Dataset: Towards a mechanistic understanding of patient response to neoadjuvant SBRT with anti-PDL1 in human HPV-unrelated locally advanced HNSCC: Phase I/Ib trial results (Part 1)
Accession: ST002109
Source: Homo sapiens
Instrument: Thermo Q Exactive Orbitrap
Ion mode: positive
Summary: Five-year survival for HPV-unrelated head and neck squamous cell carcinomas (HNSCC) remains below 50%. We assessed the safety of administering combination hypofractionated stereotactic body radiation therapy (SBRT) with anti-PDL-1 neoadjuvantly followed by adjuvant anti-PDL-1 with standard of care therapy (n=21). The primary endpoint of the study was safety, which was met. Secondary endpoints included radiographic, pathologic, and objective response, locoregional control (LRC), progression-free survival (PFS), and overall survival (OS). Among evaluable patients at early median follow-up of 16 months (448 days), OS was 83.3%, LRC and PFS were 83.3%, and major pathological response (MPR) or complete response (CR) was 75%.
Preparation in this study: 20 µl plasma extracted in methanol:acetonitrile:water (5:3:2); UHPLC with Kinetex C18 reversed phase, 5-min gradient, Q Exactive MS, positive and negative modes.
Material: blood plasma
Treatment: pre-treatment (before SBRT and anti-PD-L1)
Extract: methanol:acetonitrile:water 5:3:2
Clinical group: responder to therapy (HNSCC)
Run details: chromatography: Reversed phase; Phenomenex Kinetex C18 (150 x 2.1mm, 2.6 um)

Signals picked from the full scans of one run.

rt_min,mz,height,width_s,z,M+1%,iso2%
0.55,177.518,1.2e5,2,-,-,-
0.55,81.018,1.2e5,4,-,-,-
0.55,172.045,1.1e5,2,-,-,-
0.55,95.524,9.4e4,2,-,-,-
0.55,218.984,8.8e4,1,-,-,-
0.55,193.029,8.6e4,2,-,-,-
0.55,229.938,7.8e4,2,-,-,-
0.56,283.993,2.7e5,2,-,-,-
0.56,141.006,2.6e5,2,-,-,-
0.56,198.940,2.2e5,3,-,-,-
0.56,188.023,2.1e5,3,-,-,-
0.56,159.017,1.9e5,2,-,-,-
0.56,260.977,1.8e5,2,-,-,-
0.56,247.948,1.6e5,2,-,-,-
0.56,195.061,1.6e5,2,-,-,-
0.56,278.987,1.5e5,2,-,-,-
0.56,103.521,1.4e5,2,-,-,-
0.56,68.983,1.3e5,2,-,-,-
0.56,170.041,1.2e5,2,-,-,-
0.56,270.964,1.1e5,2,-,-,-
0.56,177.051,1.0e5,2,-,-,-
0.56,80.035,9.5e4,2,-,-,-
0.56,174.995,7.8e4,2,-,-,-
0.56,265.023,6.3e4,2,-,-,-
0.57,86.993,1.6e5,3,-,-,-
0.57,149.016,1.5e5,2,-,-,-
0.57,114.559,1.4e5,3,-,-,-
0.57,243.000,1.2e5,2,-,-,-
0.57,286.025,1.0e5,2,-,-,-
0.57,143.004,9.6e4,2,-,-,-
0.57,108.537,9.4e4,2,-,-,-
0.57,131.997,5.8e4,2,-,-,-
0.57,95.546,2.8e5,3,-,-,-
0.57,160.524,2.5e5,2,-,-,-
0.57,74.034,2.5e5,2,-,-,-
0.57,99.045,2.4e5,1,-,-,-
0.57,166.064,2.2e5,3,-,-,-
0.57,72.029,2.2e5,4,-,-,-
0.57,106.024,2.1e5,3,-,-,-
0.57,84.038,1.7e5,3,-,-,-
0.57,310.953,1.6e5,2,-,-,-
0.57,243.997,1.5e5,2,-,-,-
0.57,71.530,1.4e5,3,-,-,-
0.58,326.931,2.5e5,2,-,-,-
0.58,196.973,2.2e5,2,-,-,-
0.58,241.964,2.2e5,3,-,-,-
0.58,105.004,2.0e5,3,-,-,-
0.58,157.005,1.7e5,2,-,-,-
0.58,214.984,1.7e5,2,-,-,-
0.58,147.999,1.5e5,3,-,-,-
0.58,158.013,1.3e5,2,-,-,-
0.58,156.014,1.3e5,2,-,-,-
0.58,147.516,1.2e5,2,-,-,-
0.58,165.051,1.2e5,3,-,-,-
0.58,328.898,1.1e5,2,-,-,-
0.58,344.875,3.4e5,1,-,-,-
0.58,72.010,3.3e5,2,-,-,-
0.58,284.938,3.0e5,2,-,-,-
0.58,532.860,3.0e5,1,-,-,-
0.58,362.886,2.9e5,1,-,-,-
0.58,115.087,2.9e5,4,-,-,-
0.58,394.918,2.8e5,1,-,-,-
0.58,238.000,2.5e5,2,-,-,-
0.58,67.511,2.4e5,3,-,-,-
0.58,396.885,2.4e5,2,-,-,-
0.58,231.065,2.1e5,2,-,-,-
0.58,474.833,1.9e5,1,-,-,-
0.58,458.855,1.7e5,2,-,-,-
0.58,168.010,1.7e5,3,-,-,-
0.58,259.937,1.6e5,1,-,-,-
0.58,212.978,1.6e5,2,-,-,-
0.58,181.029,1.5e5,3,-,-,-
0.58,90.020,1.4e5,3,-,-,-
0.58,213.018,1.3e5,3,-,-,-
0.58,80.989,1.3e5,3,-,-,-
0.58,126.983,1.1e5,3,-,-,-
0.58,130.526,1.0e5,3,-,-,-
0.58,182.902,8.0e4,2,-,-,-
0.59,606.864,3.4e5,2,-,-,-
0.59,91.525,3.2e5,4,-,-,-
0.59,674.851,3.1e5,1,-,-,-
0.59,88.526,2.9e5,2,-,-,-
0.59,468.923,2.8e5,1,-,-,-
0.59,300.915,2.8e5,2,-,-,-
0.59,101.528,2.7e5,3,-,-,-
0.59,109.042,2.6e5,2,-,-,-
0.59,810.826,2.5e5,1,-,-,-
0.59,97.534,2.4e5,3,-,-,-
0.59,400.935,2.2e5,2,-,-,-
0.59,224.927,2.1e5,2,-,-,-
0.59,536.910,1.8e5,2,-,-,-
0.59,84.011,1.7e5,2,-,-,-
0.59,180.044,1.7e5,2,-,-,-
0.59,278.893,1.6e5,1,-,-,-
0.59,201.073,1.6e5,6,-,-,-
0.59,253.047,1.6e5,2,-,-,-
0.59,104.532,1.5e5,2,-,-,-
0.59,79.517,1.4e5,2,-,-,-
0.59,106.029,1.4e5,2,-,-,-
0.59,321.034,1.4e5,2,-,-,-
0.59,129.102,1.4e5,3,-,-,-
0.59,389.021,1.4e5,2,-,-,-
0.59,462.906,1.4e5,2,-,-,-
0.59,157.028,1.3e5,3,-,-,-
0.59,734.852,1.1e5,1,-,-,-
0.59,346.880,1.1e5,1,-,-,-
0.59,318.937,1.1e5,2,-,-,-
0.59,177.996,9.4e4,2,-,-,-
0.59,134.012,8.9e4,2,-,-,-
0.59,74.976,8.1e4,2,-,-,-
0.59,304.895,3.2e5,2,-,-,-
0.59,662.852,2.9e5,1,-,-,-
0.59,440.870,2.6e5,2,-,-,-
0.59,292.914,2.5e5,2,-,-,-
0.59,742.838,2.1e5,1,-,-,-
0.59,111.537,2.1e5,4,-,-,-
0.59,604.898,1.6e5,1,-,-,-
0.59,113.036,1.6e5,4,-,-,-
0.59,372.883,1.5e5,2,-,-,-
0.59,113.529,1.3e5,4,-,-,-
0.59,139.497,1.3e5,2,-,-,-
0.60,680.868,3.3e5,2,-,-,-
0.60,798.827,2.9e5,1,-,-,-
0.60,866.814,2.5e5,1,-,-,-
0.60,816.843,2.2e5,2,-,-,-
0.60,748.855,2.0e5,2,-,-,-
0.60,263.056,1.8e5,4,-,-,-
0.60,768.342,1.7e5,2,-,-,-
0.60,741.834,1.6e5,2,-,-,-
0.60,884.831,1.5e5,1,-,-,-
0.60,673.847,1.2e5,2,-,-,-
0.60,508.858,1.1e5,2,-,-,-
0.60,644.832,9.1e4,2,-,-,-
0.60,597.873,2.8e5,2,-,-,-
0.60,463.026,2.4e5,2,-,-,-
0.60,971.803,2.3e5,2,-,-,-
0.60,666.988,1.9e5,1,-,-,-
0.60,746.888,1.8e5,2,-,-,-
0.60,734.349,1.6e5,1,-,-,-
0.60,707.841,1.5e5,2,-,-,-
0.60,381.023,1.5e5,2,-,-,-
0.60,427.067,1.2e5,3,-,-,-
0.60,181.083,1.2e5,3,-,-,-
0.60,576.105,1.1e5,2,-,-,-
0.60,877.808,1.1e5,1,-,-,-
0.60,187.049,1.1e5,3,-,-,-
0.60,338.075,1.0e5,3,-,-,-
0.60,413.091,8.1e4,2,-,-,-
0.61,82.027,2.6e5,4,-,-,-
0.61,678.901,2.0e5,2,-,-,-
0.61,130.492,1.8e5,3,-,-,-
0.61,124.037,1.7e5,4,-,-,-
0.61,449.010,1.6e5,2,-,-,-
0.61,338.965,1.6e5,3,-,-,-
0.61,187.013,1.2e5,4,-,-,-
0.61,734.975,1.1e5,1,-,-,-
0.61,406.952,3.4e5,3,-,-,-
0.61,922.799,3.3e5,2,-,-,-
0.61,259.064,3.0e5,2,-,-,-
0.61,161.128,3.0e5,3,-,-,-
0.61,610.914,3.0e5,3,-,-,-
0.61,542.927,2.9e5,3,-,-,-
0.61,531.013,2.8e5,2,-,-,-
0.61,110.072,2.6e5,3,-,-,-
0.61,745.345,2.4e5,1,-,-,-
0.61,336.015,2.1e5,2,-,-,-
0.61,516.998,2.1e5,2,-,-,-
0.61,395.039,2.0e5,2,-,-,-
0.61,188.176,1.8e5,2,-,-,-
0.61,599.000,1.8e5,2,-,-,-
0.61,245.048,1.8e5,2,-,-,-
0.61,649.123,1.8e5,3,1,55,-
0.61,122.925,1.4e5,2,-,-,-
0.61,412.093,1.3e5,3,-,-,-
0.61,707.168,1.2e5,4,-,-,-
0.61,792.863,9.9e4,1,-,-,-
0.61,802.962,9.2e4,1,-,-,-
0.62,459.940,2.5e5,1,-,-,-
0.62,268.962,2.5e5,3,-,-,-
0.62,575.105,2.5e5,3,-,-,-
0.62,608.868,2.0e5,1,-,-,-
0.62,258.899,1.8e5,2,-,-,-
0.62,195.099,1.8e5,4,-,-,-
0.62,189.134,1.6e5,2,-,-,-
0.62,380.898,1.4e5,2,-,-,-
0.62,584.984,1.4e5,1,-,-,-
0.62,101.004,1.4e5,4,-,-,-
0.62,501.086,1.2e5,3,-,-,-
0.62,171.063,1.2e5,6,-,-,-
0.62,577.103,1.1e5,2,-,-,-
0.62,120.987,1.0e5,1,-,-,-
0.62,255.120,9.5e4,2,-,-,-
0.62,898.795,3.2e5,2,-,-,-
0.62,598.964,2.4e5,1,-,-,-
0.62,391.952,1.8e5,1,-,-,-
0.62,609.930,1.7e5,1,-,-,-
0.62,666.951,1.7e5,1,-,-,-
0.62,228.878,1.7e5,2,-,-,-
0.62,199.990,1.7e5,3,-,-,-
0.62,348.079,1.4e5,2,-,-,-
